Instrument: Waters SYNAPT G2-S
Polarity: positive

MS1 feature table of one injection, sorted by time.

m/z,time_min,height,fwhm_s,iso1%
836.212,17.99,4.3e2,4,-
714.050,17.99,4.0e2,5,-
1058.268,17.99,7.5e2,15,57
355.062,17.99,6.4e2,6,-
1169.325,17.99,4.5e2,3,-
762.188,17.99,4.1e2,3,-
495.050,18.02,6.8e2,5,-
910.245,18.02,5.3e2,4,-
237.019,18.03,7.7e2,14,-
281.045,18.03,3.8e2,17,-
362.364,18.03,3.8e2,6,-
1025.276,18.03,5.5e2,7,32
258.273,18.03,4.5e2,10,-
336.092,18.06,9.0e2,28,-
983.267,18.06,4.8e2,6,-
539.149,18.06,3.7e2,7,-
487.496,18.09,5.6e2,8,-
714.048,18.09,3.7e2,5,-
763.205,18.09,4.4e2,4,-
495.052,18.09,4.7e2,5,-
1024.292,18.10,5.8e2,5,-
1058.256,18.10,3.8e2,5,-
141.034,18.10,6.5e2,7,-
614.168,18.10,5.5e2,8,-
801.221,18.11,5.4e2,1,-
1099.296,18.11,5.0e2,8,-
281.045,18.11,4.1e2,10,-
603.057,18.11,3.9e2,3,-
950.247,18.11,3.7e2,1,-
603.051,18.11,4.5e2,6,-
609.048,18.11,4.0e2,1,-
710.189,18.11,3.9e2,11,-
442.167,18.11,3.9e2,7,-
1098.293,18.15,8.6e2,3,-
951.262,18.15,6.1e2,5,24
1196.047,18.15,3.8e2,3,-
552.046,18.15,5.2e2,9,-
836.227,18.16,5.6e2,4,-
103.019,18.16,4.7e2,5,-
910.237,18.16,6.9e2,8,-
715.046,18.16,6.8e2,2,35
1133.284,18.16,4.6e2,2,-
258.275,18.16,3.7e2,1,-
800.228,18.17,6.5e2,3,-
984.261,18.17,5.5e2,2,-
1173.313,18.17,4.6e2,5,-
614.160,18.17,4.0e2,3,-
1025.277,18.17,6.8e2,6,45
182.187,18.17,4.3e2,2,-
799.237,18.19,5.0e2,2,-
1170.313,18.19,8.8e2,4,-
713.044,18.19,5.3e2,2,-
800.236,18.19,8.3e2,4,-
836.217,18.19,7.0e2,4,-
802.223,18.20,4.7e2,4,-
1172.315,18.20,7.9e2,6,-
450.038,18.20,6.2e2,5,-
519.128,18.20,4.6e2,6,-
415.026,18.20,4.3e2,2,-
393.044,18.20,3.9e2,2,-
984.249,18.21,8.2e2,3,45
391.044,18.21,7.2e2,10,-
459.471,18.21,4.6e2,2,-
556.044,18.21,3.9e2,3,-
503.039,18.22,8.6e2,12,-
818.084,18.22,5.2e2,1,-
251.029,18.22,4.0e2,6,-
1171.321,18.22,8.1e2,1,-
393.040,18.22,7.5e2,7,-
801.221,18.22,4.0e2,4,-
240.262,18.23,6.5e2,3,-
495.051,18.23,6.4e2,9,-
1169.324,18.23,5.2e2,3,-
1192.062,18.23,4.9e2,6,-
717.041,18.23,3.8e2,3,-
836.224,18.25,5.2e2,2,-
1196.061,18.25,4.6e2,6,-
1194.063,18.25,5.4e2,6,-
950.253,18.26,9.0e2,4,-
1173.312,18.26,5.2e2,5,53
71.048,18.26,5.2e2,1,-
1098.284,18.27,4.7e2,4,-
658.050,18.27,4.5e2,8,-
800.230,18.27,7.4e2,3,-
1024.265,18.27,4.1e2,4,-
338.043,18.27,7.5e2,7,-
550.615,18.27,6.8e2,4,-
1058.271,18.27,5.5e2,8,54
1057.255,18.27,3.7e2,4,-
801.227,18.32,6.0e2,12,-
1172.303,18.32,4.1e2,4,-
539.151,18.32,3.9e2,7,-
1192.073,18.32,3.9e2,6,-
442.167,18.32,3.7e2,4,-
984.248,18.33,6.2e2,6,-
242.278,18.33,5.3e2,16,-
552.048,18.33,4.4e2,5,-
1192.060,18.33,4.4e2,8,-
1173.325,18.33,3.6e2,2,56
607.046,18.34,7.1e2,19,-
